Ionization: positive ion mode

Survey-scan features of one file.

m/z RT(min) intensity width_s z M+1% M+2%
102.091 9.56 2.3e1 20 - - -
194.115 9.57 2.3e1 11 - - -
297.075 9.57 2.3e1 8 - - -
113.014 9.60 2.6e1 23 - - -
101.070 9.61 4.3e1 44 - - -
187.923 9.61 2.9e1 7 - - -
133.974 9.62 6.4e1 21 - - -
119.958 9.62 3.3e1 49 - - -
142.992 9.62 3.1e1 3 - - -
102.127 9.63 2.3e1 11 - - -
176.954 9.64 2.6e1 6 - - -
125.965 9.66 4.8e1 42 - - -
174.956 9.67 2.7e1 6 - - -
622.275 9.67 2.6e1 5 - - -
186.979 9.68 7.2e1 11 - - -
185.921 9.68 2.9e1 12 - - -
243.882 9.69 5.7e1 16 - - -
100.958 9.69 3.8e1 24 - - -
185.993 9.69 2.3e1 4 - - -
153.124 9.71 3.9e1 5 1 15 -
108.513 9.71 2.7e1 4 - - -
133.930 9.72 3.4e1 42 - - -
250.215 9.72 2.4e1 13 - - -
177.050 9.72 5.2e1 4 - - -
158.961 9.73 4.7e1 25 - - -
174.955 9.73 2.9e1 15 - - -
187.922 9.74 3.3e1 9 - - -
178.987 9.74 3.1e1 5 - - -
174.959 9.74 2.6e1 5 - - -
158.964 9.75 4.0e1 5 - - -
141.957 9.76 3.6e1 6 - - -
110.976 9.76 2.3e1 7 - - -
135.117 9.77 3.2e1 4 - - -
186.003 9.80 3.2e1 6 - - -
142.989 9.81 3.8e1 11 - - -
135.926 9.82 2.6e1 16 - - -
156.988 9.83 2.5e1 5 - - -
106.906 9.83 2.4e1 4 - - -
129.125 9.83 2.4e1 7 - - -
140.950 9.84 7.7e1 28 - - -
